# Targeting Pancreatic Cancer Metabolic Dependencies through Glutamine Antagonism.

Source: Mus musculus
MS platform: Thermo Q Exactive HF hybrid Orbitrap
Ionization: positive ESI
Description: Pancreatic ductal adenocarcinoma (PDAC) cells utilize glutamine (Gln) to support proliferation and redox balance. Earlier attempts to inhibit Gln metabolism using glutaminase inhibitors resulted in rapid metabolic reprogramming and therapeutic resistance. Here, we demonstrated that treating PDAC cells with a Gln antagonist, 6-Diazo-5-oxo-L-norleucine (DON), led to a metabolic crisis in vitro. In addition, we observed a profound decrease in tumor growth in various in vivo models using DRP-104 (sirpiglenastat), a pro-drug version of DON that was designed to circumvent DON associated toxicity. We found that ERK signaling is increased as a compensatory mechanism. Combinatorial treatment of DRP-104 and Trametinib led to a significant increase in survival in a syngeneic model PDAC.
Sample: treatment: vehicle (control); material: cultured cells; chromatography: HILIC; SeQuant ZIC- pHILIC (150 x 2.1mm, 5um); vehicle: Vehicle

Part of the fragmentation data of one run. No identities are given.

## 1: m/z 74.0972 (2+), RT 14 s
{"mz": [54.2298, 56.0504, 57.0456, 57.0708, 74.0972, 78.0528, 78.0664, 78.0717, 78.0779, 78.0837, 78.0926, 78.0973, 78.1020, 93.8268], "I": [2, 5, 2, 2, 100, 2, 2, 4, 4, 4, 9, 2, 2, 2]}

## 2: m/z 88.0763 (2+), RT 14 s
{"mz": [70.0659, 78.0579, 78.0642, 78.0683, 78.0795, 78.0885, 78.0936, 78.0973, 78.1023, 88.0763, 93.8271, 107.6986, 107.7191, 107.7333], "I": [39, 4, 4, 12, 12, 6, 4, 4, 5, 100, 2, 3, 3, 2]}

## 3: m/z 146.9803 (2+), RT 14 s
{"mz": [64.9281, 78.0709, 78.0820, 78.0904, 78.0959, 78.1040, 121.9771, 121.9903, 121.9988, 122.0099, 122.0266, 123.9646, 125.4493, 146.9809], "I": [73, 43, 57, 39, 23, 21, 41, 19, 63, 18, 50, 100, 16, 18]}

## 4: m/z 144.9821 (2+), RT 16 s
{"mz": [62.9299, 78.0657, 78.0754, 78.0808, 78.0874, 78.0926, 78.0954, 78.0993, 108.3210, 121.9660, 121.9902, 122.0012, 122.0245, 144.9821], "I": [52, 12, 7, 12, 7, 11, 7, 7, 7, 100, 10, 21, 12, 13]}

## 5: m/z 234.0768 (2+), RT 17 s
{"mz": [78.0566, 78.0668, 78.0777, 78.0908, 107.9611, 112.0737, 121.9771, 121.9995, 122.0150, 122.0259, 144.9931, 163.0030, 215.9991, 234.0772], "I": [5, 10, 9, 15, 5, 24, 12, 17, 5, 9, 91, 5, 5, 100]}

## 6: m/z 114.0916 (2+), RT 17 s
{"mz": [69.0708, 78.0567, 78.0671, 78.0775, 78.0854, 78.0905, 78.0985, 79.0551, 96.0813, 114.0917, 121.9741, 121.9939, 122.0099, 122.0195], "I": [11, 4, 13, 9, 8, 12, 5, 13, 8, 100, 12, 12, 10, 11]}

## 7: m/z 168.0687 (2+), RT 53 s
{"mz": [58.0658, 78.0570, 78.0695, 78.0756, 78.0814, 78.0900, 78.0954, 78.1002, 121.9793, 121.9914, 122.0026, 122.0201, 123.0112, 168.0688], "I": [5, 5, 13, 10, 13, 16, 6, 5, 14, 11, 19, 18, 11, 100]}

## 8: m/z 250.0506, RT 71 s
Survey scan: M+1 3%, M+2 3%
{"mz": [78.0650, 78.0749, 78.0884, 78.0961, 121.9659, 121.9858, 121.9971, 122.0117, 122.0224, 122.0364, 131.1766, 160.9677, 213.2115, 250.0515], "I": [65, 76, 50, 19, 62, 51, 64, 71, 32, 27, 20, 72, 45, 100]}

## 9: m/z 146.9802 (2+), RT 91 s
{"mz": [64.9280, 78.0615, 78.0749, 78.0842, 78.0895, 78.0992, 93.8248, 93.8312, 121.9664, 121.9923, 122.0103, 122.0213, 123.9646, 146.9805], "I": [62, 25, 42, 25, 14, 14, 10, 10, 32, 53, 26, 12, 100, 12]}

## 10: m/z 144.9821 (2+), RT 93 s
{"mz": [62.9299, 78.0630, 78.0721, 78.0777, 78.0798, 78.0844, 78.0964, 108.3656, 121.9453, 121.9662, 121.9917, 122.0064, 122.0167, 144.9822], "I": [50, 15, 9, 6, 5, 12, 7, 6, 6, 100, 21, 6, 14, 11]}

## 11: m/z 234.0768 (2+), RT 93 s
{"mz": [78.0607, 78.0708, 78.0793, 78.0843, 112.0736, 121.9667, 121.9893, 122.0144, 144.9931, 234.0773], "I": [7, 5, 5, 7, 18, 7, 9, 7, 100, 94]}

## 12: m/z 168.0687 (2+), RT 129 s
{"mz": [78.0593, 78.0647, 78.0757, 78.0838, 78.0919, 78.0972, 121.9682, 121.9904, 122.0074, 122.0183, 122.0332, 123.0112, 126.5057, 168.0689], "I": [7, 12, 10, 16, 6, 7, 18, 21, 9, 9, 6, 14, 5, 100]}

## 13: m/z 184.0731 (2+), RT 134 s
{"mz": [60.0816, 71.0737, 78.0635, 78.0722, 78.0792, 78.0839, 78.0954, 86.0971, 98.9848, 121.9713, 121.9882, 122.0124, 124.9999, 184.0734], "I": [10, 8, 12, 10, 7, 12, 5, 41, 18, 11, 18, 13, 31, 100]}

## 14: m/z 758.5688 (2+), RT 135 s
{"mz": [71.0737, 86.0971, 98.9847, 125.0000, 184.0734, 758.5694], "I": [7, 25, 11, 19, 100, 33]}

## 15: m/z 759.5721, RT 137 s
{"mz": [71.0737, 86.0971, 98.9847, 125.0001, 184.0734, 185.0768, 759.5725], "I": [7, 23, 13, 22, 100, 13, 45]}

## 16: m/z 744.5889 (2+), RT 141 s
{"mz": [71.0737, 86.0971, 98.9847, 125.0001, 184.0734, 744.5888], "I": [7, 23, 11, 20, 100, 38]}

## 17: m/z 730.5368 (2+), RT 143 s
{"mz": [71.0737, 86.0971, 98.9847, 125.0000, 184.0734, 730.5382], "I": [7, 23, 11, 20, 100, 40]}

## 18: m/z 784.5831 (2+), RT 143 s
{"mz": [71.0737, 86.0971, 98.9847, 125.0001, 184.0734, 784.5842], "I": [7, 24, 11, 20, 100, 40]}

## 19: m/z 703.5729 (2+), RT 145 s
{"mz": [71.0737, 86.0971, 98.9847, 125.0001, 184.0734, 703.5757], "I": [6, 22, 11, 20, 100, 28]}

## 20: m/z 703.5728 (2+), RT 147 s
{"mz": [71.0737, 86.0971, 98.9847, 125.0001, 184.0734, 703.5762], "I": [6, 20, 11, 19, 100, 28]}

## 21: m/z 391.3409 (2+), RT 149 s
{"mz": [57.0344, 57.0707, 71.0863, 75.0448, 85.1019, 115.0757, 121.0288, 131.0704, 133.0861, 149.0234, 149.0809, 167.0339, 167.0914, 391.3416], "I": [46, 39, 41, 63, 23, 12, 11, 36, 18, 100, 37, 19, 26, 21]}

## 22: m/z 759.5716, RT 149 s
{"mz": [71.0737, 86.0971, 98.9847, 125.0001, 184.0734, 185.0768, 759.5726], "I": [7, 23, 12, 21, 100, 14, 41]}

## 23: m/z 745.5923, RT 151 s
{"mz": [71.0737, 86.0971, 98.9847, 125.0001, 184.0734, 185.0768, 745.5919], "I": [7, 24, 12, 21, 100, 14, 46]}

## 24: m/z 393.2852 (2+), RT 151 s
{"mz": [57.0707, 376.2594], "I": [10, 100]}

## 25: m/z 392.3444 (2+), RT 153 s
{"mz": [57.0343, 57.0708, 71.0863, 75.0448, 85.1017, 121.9853, 122.0076, 131.0703, 149.0236, 149.0809, 150.0271, 167.0916, 211.1394, 392.3439], "I": [79, 55, 54, 100, 32, 31, 29, 45, 80, 53, 35, 32, 31, 43]}

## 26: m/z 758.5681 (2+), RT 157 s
{"mz": [71.0737, 86.0971, 98.9846, 125.0000, 184.0733, 758.5689], "I": [7, 24, 12, 21, 100, 42]}

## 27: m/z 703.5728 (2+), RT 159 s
{"mz": [71.0737, 86.0971, 98.9847, 125.0001, 184.0733, 703.5761], "I": [5, 23, 11, 20, 100, 27]}

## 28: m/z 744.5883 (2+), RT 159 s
{"mz": [71.0737, 86.0971, 98.9847, 125.0001, 184.0733, 744.5885], "I": [6, 22, 10, 18, 100, 42]}

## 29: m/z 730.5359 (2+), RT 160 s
{"mz": [71.0737, 86.0971, 98.9847, 125.0000, 184.0733, 730.5381], "I": [7, 24, 11, 19, 100, 38]}

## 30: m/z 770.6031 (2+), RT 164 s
{"mz": [71.0737, 86.0971, 98.9847, 125.0000, 184.0733, 770.6041], "I": [7, 23, 10, 20, 100, 44]}

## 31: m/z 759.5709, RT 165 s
{"mz": [71.0737, 86.0971, 98.9847, 125.0000, 184.0734, 185.0768, 759.5724], "I": [6, 23, 11, 21, 100, 13, 42]}

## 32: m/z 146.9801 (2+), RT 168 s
{"mz": [64.9279, 78.0515, 78.0584, 78.0641, 78.0713, 78.0806, 78.0870, 78.0966, 121.9704, 121.9841, 121.9949, 122.0024, 122.0150, 123.9644], "I": [44, 23, 25, 40, 32, 39, 42, 27, 49, 29, 25, 32, 42, 100]}

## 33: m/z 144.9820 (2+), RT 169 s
{"mz": [62.9299, 78.0522, 78.0627, 78.0738, 78.0791, 78.0877, 78.0964, 108.6343, 121.9673, 121.9882, 121.9992, 122.0146, 122.0322, 144.9827], "I": [43, 8, 22, 21, 10, 18, 7, 5, 100, 24, 13, 21, 6, 6]}

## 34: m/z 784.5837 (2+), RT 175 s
{"mz": [71.0738, 86.0971, 98.9847, 125.0001, 184.0735, 784.5850], "I": [7, 23, 12, 19, 100, 42]}

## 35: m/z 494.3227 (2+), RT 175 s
{"mz": [60.0816, 71.0738, 78.0618, 78.0725, 78.0780, 86.0971, 98.9847, 104.1075, 121.9929, 122.0092, 125.0000, 184.0734, 476.3123, 494.3233], "I": [10, 11, 6, 5, 5, 31, 13, 60, 6, 6, 22, 92, 4, 100]}

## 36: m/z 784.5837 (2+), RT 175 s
{"mz": [71.0737, 86.0971, 98.9847, 125.0000, 184.0733, 784.5844], "I": [7, 22, 11, 18, 100, 40]}

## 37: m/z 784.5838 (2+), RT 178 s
{"mz": [71.0737, 86.0971, 98.9847, 125.0001, 184.0734, 784.5847], "I": [7, 21, 11, 21, 100, 45]}

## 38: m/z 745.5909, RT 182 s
{"mz": [71.0737, 86.0971, 98.9847, 125.0000, 184.0734, 185.0769, 745.5923], "I": [7, 25, 12, 20, 100, 14, 50]}

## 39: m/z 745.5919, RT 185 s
{"mz": [71.0737, 86.0971, 98.9847, 125.0001, 184.0734, 185.0768, 745.5922], "I": [6, 22, 12, 22, 100, 13, 52]}

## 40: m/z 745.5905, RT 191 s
{"mz": [71.0737, 86.0971, 98.9847, 125.0001, 184.0734, 185.0770, 745.5925], "I": [6, 20, 10, 19, 100, 13, 47]}

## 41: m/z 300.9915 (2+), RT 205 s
{"mz": [78.0600, 78.0687, 78.0804, 108.0034, 108.2763, 121.9564, 121.9675, 121.9845, 122.0065, 130.0399, 165.9778, 166.9859, 283.2818, 300.9922], "I": [6, 6, 7, 10, 3, 5, 4, 12, 14, 3, 21, 7, 4, 100]}

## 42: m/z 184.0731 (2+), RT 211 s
{"mz": [78.0594, 78.0676, 78.0730, 78.0789, 78.0832, 86.0971, 98.9847, 121.9584, 121.9675, 121.9826, 121.9945, 122.0144, 125.0003, 184.0734], "I": [17, 11, 24, 12, 24, 39, 20, 9, 18, 20, 27, 14, 23, 100]}

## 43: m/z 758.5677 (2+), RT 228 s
{"mz": [71.0737, 86.0971, 98.9847, 125.0000, 184.0733, 758.5692], "I": [6, 21, 10, 19, 100, 39]}

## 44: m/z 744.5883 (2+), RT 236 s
{"mz": [71.0737, 86.0971, 98.9847, 125.0000, 184.0733, 744.5891], "I": [6, 22, 10, 18, 100, 44]}

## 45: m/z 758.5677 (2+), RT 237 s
{"mz": [71.0737, 86.0971, 98.9847, 125.0000, 184.0734, 758.5696], "I": [6, 22, 10, 19, 100, 42]}

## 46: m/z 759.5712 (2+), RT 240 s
{"mz": [71.0738, 86.0971, 98.9847, 125.0001, 184.0734, 185.0770, 759.5723], "I": [6, 23, 12, 21, 100, 15, 46]}

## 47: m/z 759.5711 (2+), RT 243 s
{"mz": [71.0737, 86.0971, 98.9847, 125.0000, 184.0733, 185.0769, 759.5728], "I": [7, 21, 10, 20, 100, 13, 48]}

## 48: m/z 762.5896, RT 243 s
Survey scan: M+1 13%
{"mz": [60.0816, 71.0737, 86.0971, 87.1004, 98.9847, 125.0000, 184.0734, 185.0769, 186.0777, 762.5924], "I": [5, 8, 25, 4, 14, 23, 100, 21, 8, 57]}

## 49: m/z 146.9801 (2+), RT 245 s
{"mz": [64.9281, 78.0468, 78.0597, 78.0661, 78.0720, 78.0813, 78.0907, 121.9565, 121.9822, 121.9925, 121.9999, 122.0107, 122.0281, 123.9646], "I": [40, 12, 28, 24, 26, 33, 16, 33, 49, 26, 19, 20, 13, 100]}

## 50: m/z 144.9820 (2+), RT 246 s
{"mz": [62.9299, 78.0464, 78.0539, 78.0595, 78.0662, 78.0768, 78.0823, 78.0916, 121.9665, 121.9788, 121.9987, 122.0095, 122.0275, 144.9825], "I": [51, 5, 7, 11, 11, 7, 10, 8, 100, 20, 9, 7, 6, 8]}

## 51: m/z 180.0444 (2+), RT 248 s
{"mz": [61.0026, 78.0563, 78.0778, 78.0897, 86.0454, 89.0106, 108.0109, 115.0259, 121.9554, 121.9661, 121.9848, 122.0083, 133.0359, 180.0448], "I": [34, 47, 38, 27, 54, 37, 21, 36, 26, 23, 57, 32, 71, 100]}

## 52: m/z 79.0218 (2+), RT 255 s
{"mz": [61.0115, 62.0193, 63.9986, 79.0220], "I": [26, 7, 100, 96]}

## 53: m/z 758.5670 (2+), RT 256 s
{"mz": [71.0737, 86.0971, 98.9847, 125.0001, 184.0734, 758.5698], "I": [6, 21, 10, 17, 100, 40]}

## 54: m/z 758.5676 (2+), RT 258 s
{"mz": [71.0737, 86.0971, 98.9847, 125.0001, 184.0734, 758.5701], "I": [6, 23, 10, 21, 100, 38]}

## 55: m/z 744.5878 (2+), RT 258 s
{"mz": [71.0738, 86.0971, 98.9847, 125.0001, 184.0734, 744.5889], "I": [6, 22, 10, 19, 100, 42]}

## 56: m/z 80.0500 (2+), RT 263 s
{"mz": [53.0394, 62.0149, 63.9986, 64.9978, 65.0020, 78.0321, 78.0455, 78.0560, 78.0615, 78.0674, 78.0763, 78.0820, 78.0898, 80.0502], "I": [3, 3, 7, 4, 7, 2, 3, 8, 2, 7, 4, 9, 3, 100]}

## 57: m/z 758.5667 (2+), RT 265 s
{"mz": [71.0737, 86.0971, 98.9847, 125.0000, 184.0734, 758.5699], "I": [7, 24, 11, 19, 100, 43]}

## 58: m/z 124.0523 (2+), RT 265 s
{"mz": [54.0428, 79.0380, 80.0502, 81.0535, 96.0450, 97.0483, 107.0326], "I": [4, 5, 26, 100, 8, 31, 5]}

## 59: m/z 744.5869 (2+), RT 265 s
{"mz": [71.0737, 86.0971, 98.9847, 125.0000, 184.0733, 744.5891], "I": [5, 21, 10, 18, 100, 42]}

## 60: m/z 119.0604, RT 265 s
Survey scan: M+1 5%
{"mz": [78.0189, 78.0425, 78.0476, 78.0534, 78.0585, 78.0696, 78.0729, 78.0785, 78.0872, 78.0919, 79.0424, 96.0450, 111.0318, 119.0606], "I": [9, 14, 10, 15, 34, 33, 12, 25, 18, 14, 100, 21, 55, 74]}

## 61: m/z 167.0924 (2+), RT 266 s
{"mz": [78.0585, 78.0696, 78.0778, 78.0833, 78.0915, 81.0455, 121.9620, 121.9837, 121.9999, 122.0107, 122.0268, 122.0716, 139.0978, 167.0928], "I": [21, 20, 8, 14, 10, 54, 21, 30, 9, 11, 9, 35, 51, 100]}

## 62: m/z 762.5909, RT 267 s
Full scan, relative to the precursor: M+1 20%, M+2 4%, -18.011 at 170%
{"mz": [71.0736, 86.0971, 98.9846, 125.0000, 184.0733, 185.0769, 186.0775, 762.5930], "I": [7, 23, 11, 20, 100, 21, 8, 55]}

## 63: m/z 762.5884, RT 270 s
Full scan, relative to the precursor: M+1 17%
{"mz": [60.0817, 71.0738, 86.0971, 87.1004, 98.9847, 125.0001, 184.0734, 185.0769, 186.0775, 762.5930], "I": [4, 8, 24, 5, 13, 22, 100, 23, 8, 54]}

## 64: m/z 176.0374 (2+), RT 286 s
{"mz": [58.9958, 78.0567, 78.0705, 78.0832, 84.0450, 86.0067, 112.0219, 121.9600, 121.9705, 121.9784, 121.9893, 130.0323, 148.0428, 176.0378], "I": [37, 27, 58, 47, 75, 39, 30, 47, 27, 26, 72, 90, 30, 100]}

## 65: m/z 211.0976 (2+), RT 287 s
{"mz": [78.0587, 78.0677, 78.0736, 78.0789, 108.7445, 121.9601, 121.9770, 121.9879, 122.0097, 167.0606, 183.0796, 184.0877, 194.0708, 211.0979], "I": [4, 4, 3, 4, 3, 4, 2, 7, 4, 3, 2, 6, 6, 100]}

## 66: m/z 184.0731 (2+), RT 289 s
{"mz": [78.0440, 78.0564, 78.0642, 78.0702, 78.0804, 78.0904, 86.0971, 98.9849, 121.9543, 121.9647, 121.9811, 122.0004, 125.0000, 184.0737], "I": [17, 50, 17, 28, 43, 19, 43, 24, 28, 16, 62, 37, 34, 100]}

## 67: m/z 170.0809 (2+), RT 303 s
{"mz": [78.0582, 78.0707, 78.0799, 78.0856, 121.9615, 121.9855, 122.0036, 122.0142, 134.0601, 152.0707, 170.0810], "I": [11, 11, 8, 7, 13, 16, 8, 5, 45, 100, 29]}

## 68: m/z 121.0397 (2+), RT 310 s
{"mz": [66.0346, 78.0455, 78.0555, 78.0660, 78.0797, 78.0923, 93.0454, 121.0399], "I": [12, 5, 12, 6, 13, 5, 78, 100]}

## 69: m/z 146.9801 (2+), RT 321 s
{"mz": [64.9280, 78.0433, 78.0566, 78.0691, 78.0730, 78.0791, 78.0838, 78.0893, 121.9573, 121.9833, 121.9912, 122.0031, 122.0218, 123.9646], "I": [58, 17, 48, 29, 26, 38, 16, 20, 46, 47, 22, 39, 16, 100]}

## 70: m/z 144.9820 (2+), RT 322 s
{"mz": [62.9298, 78.0446, 78.0533, 78.0588, 78.0677, 78.0746, 78.0788, 78.0910, 121.9671, 121.9788, 121.9932, 122.0028, 122.0253, 144.9823], "I": [52, 7, 8, 12, 17, 6, 20, 8, 100, 22, 8, 19, 7, 6]}

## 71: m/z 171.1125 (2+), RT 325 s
{"mz": [57.0582, 78.0593, 78.0693, 78.0803, 78.0924, 84.0814, 121.9574, 121.9763, 121.9868, 121.9991, 122.0104, 125.1076, 153.0737, 171.1130], "I": [6, 9, 11, 12, 5, 6, 8, 5, 12, 7, 5, 75, 7, 100]}

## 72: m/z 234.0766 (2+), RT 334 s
{"mz": [78.0576, 78.0665, 78.0720, 78.0836, 108.0458, 112.0736, 121.9558, 121.9660, 121.9833, 122.0066, 126.0179, 144.9931, 213.6273, 234.0769], "I": [26, 11, 27, 23, 12, 20, 11, 18, 49, 28, 11, 100, 12, 89]}

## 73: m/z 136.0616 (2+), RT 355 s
{"mz": [78.0474, 78.0600, 78.0675, 78.0730, 78.0831, 78.0928, 94.0406, 119.0353, 121.9623, 121.9871, 121.9975, 122.0066, 122.0266, 136.0619], "I": [4, 9, 4, 6, 8, 4, 3, 13, 11, 11, 2, 9, 3, 100]}

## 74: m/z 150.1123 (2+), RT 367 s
{"mz": [70.0659, 78.0567, 78.0728, 78.0744, 78.0793, 78.0870, 88.0764, 114.0918, 121.9645, 121.9841, 121.9984, 122.0081, 132.1021, 150.1125], "I": [24, 16, 16, 17, 15, 14, 23, 13, 23, 33, 12, 21, 52, 100]}

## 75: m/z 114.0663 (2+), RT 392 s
{"mz": [69.0704, 78.0538, 78.0598, 78.0753, 78.0814, 78.0902, 79.0548, 86.0719, 114.0665, 121.9617, 121.9855, 121.9935, 122.0045, 122.0216], "I": [16, 12, 25, 21, 29, 13, 18, 18, 100, 35, 37, 12, 32, 12]}

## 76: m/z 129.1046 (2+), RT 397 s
{"mz": [78.0563, 78.0615, 78.0699, 78.0797, 98.0782, 100.0944, 101.0697, 111.0814, 121.9563, 121.9666, 121.9814, 122.0012, 125.5932, 129.1048], "I": [8, 5, 9, 9, 9, 9, 12, 59, 5, 4, 11, 8, 3, 100]}

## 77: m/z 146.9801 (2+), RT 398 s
{"mz": [64.9281, 78.0557, 78.0695, 78.0736, 78.0805, 78.0845, 78.0906, 121.9600, 121.9752, 121.9859, 121.9954, 122.0072, 122.0150, 123.9645], "I": [51, 43, 37, 36, 46, 23, 21, 53, 20, 42, 47, 35, 19, 100]}

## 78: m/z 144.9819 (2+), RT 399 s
{"mz": [62.9299, 78.0490, 78.0583, 78.0636, 78.0681, 78.0732, 78.0798, 78.0919, 121.9662, 121.9832, 121.9933, 122.0070, 122.0307, 144.9822], "I": [47, 5, 15, 7, 7, 7, 14, 9, 100, 21, 6, 19, 7, 7]}

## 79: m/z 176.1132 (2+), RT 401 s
{"mz": [111.0815, 129.1049], "I": [18, 100]}

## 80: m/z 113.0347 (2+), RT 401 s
{"mz": [70.0295, 78.0603, 78.0687, 78.0800, 95.0247, 95.0609, 96.0085, 113.0349, 121.9619, 121.9783, 121.9895, 122.0011, 122.0110, 126.0422], "I": [54, 8, 12, 12, 7, 8, 36, 100, 11, 8, 9, 5, 6, 4]}

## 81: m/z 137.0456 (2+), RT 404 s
{"mz": [55.0299, 67.0298, 78.0602, 78.0695, 78.0805, 82.0406, 92.0247, 94.0405, 110.0353, 119.0355, 121.9617, 121.9780, 121.9971, 137.0459], "I": [3, 1, 1, 2, 2, 3, 1, 5, 12, 10, 2, 2, 2, 100]}

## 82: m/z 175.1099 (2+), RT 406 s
{"mz": [72.0817, 78.0578, 78.0695, 78.0741, 78.0782, 78.0840, 108.2366, 110.0780, 121.9636, 121.9854, 122.0028, 122.0139, 128.1013, 129.1045], "I": [12, 11, 10, 5, 7, 9, 6, 18, 13, 16, 10, 5, 100, 9]}

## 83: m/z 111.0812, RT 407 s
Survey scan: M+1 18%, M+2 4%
{"mz": [55.0372, 57.0528, 78.0453, 78.0511, 78.0562, 78.0670, 78.0750, 78.0806, 78.0849, 78.0887, 83.0598, 101.0697, 107.9227, 111.0815], "I": [4, 12, 6, 4, 14, 14, 7, 11, 4, 6, 4, 47, 7, 100]}

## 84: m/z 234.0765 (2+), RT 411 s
{"mz": [78.0529, 78.0589, 78.0678, 78.0724, 78.0795, 78.0907, 112.0738, 121.9574, 121.9742, 121.9855, 121.9931, 122.0082, 144.9931, 234.0770], "I": [7, 6, 12, 6, 14, 6, 19, 13, 8, 11, 9, 6, 100, 84]}

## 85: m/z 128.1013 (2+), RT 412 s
{"mz": [78.0605, 78.0714, 78.0791, 78.0923, 97.0751, 99.0905, 100.0662, 107.8700, 110.0781, 121.9637, 121.9836, 121.9998, 122.0108, 128.1013], "I": [9, 9, 12, 6, 5, 9, 7, 6, 56, 15, 20, 7, 7, 100]}

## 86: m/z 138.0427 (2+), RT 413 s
{"mz": [55.0301, 78.0548, 78.0605, 78.0744, 78.0791, 94.0407, 95.0440, 110.0352, 111.0391, 120.0396, 121.9568, 121.9781, 121.9944, 122.0043], "I": [17, 16, 16, 15, 27, 16, 53, 35, 94, 100, 22, 17, 17, 30]}

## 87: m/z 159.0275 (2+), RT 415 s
{"mz": [78.0458, 78.0569, 78.0684, 78.0728, 78.0815, 78.0899, 93.8179, 121.9535, 121.9641, 121.9749, 121.9855, 122.0008, 122.0277, 159.0277], "I": [22, 54, 53, 16, 44, 18, 14, 19, 44, 21, 66, 48, 17, 100]}

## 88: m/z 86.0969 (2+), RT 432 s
{"mz": [54.4465, 60.0588, 71.0738, 78.0482, 78.0570, 78.0625, 78.0713, 78.0760, 78.0828, 78.0876, 78.0941, 86.0970, 93.8121, 93.9480], "I": [11, 11, 25, 21, 31, 40, 56, 21, 66, 21, 22, 100, 17, 12]}

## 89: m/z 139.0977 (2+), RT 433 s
{"mz": [78.0484, 78.0598, 78.0732, 78.0827, 78.0881, 81.0454, 92.1108, 121.9637, 121.9870, 121.9990, 122.0065, 122.0166, 122.0714, 139.0978], "I": [9, 14, 15, 13, 5, 83, 100, 16, 20, 9, 12, 7, 35, 35]}

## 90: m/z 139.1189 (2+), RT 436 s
{"mz": [54.0349, 78.0591, 78.0723, 78.0813, 78.0872, 81.0454, 92.1109, 108.7552, 121.9798, 121.9849, 121.9963, 122.0043, 122.0154, 122.0717], "I": [5, 6, 10, 7, 6, 68, 100, 4, 4, 12, 5, 6, 7, 30]}

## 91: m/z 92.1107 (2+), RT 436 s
{"mz": [56.0132, 78.0470, 78.0518, 78.0578, 78.0634, 78.0697, 78.0787, 78.0844, 78.0885, 78.0931, 92.1108, 93.6661, 93.8151, 108.0534], "I": [28, 23, 14, 35, 18, 41, 29, 38, 17, 22, 100, 10, 13, 14]}
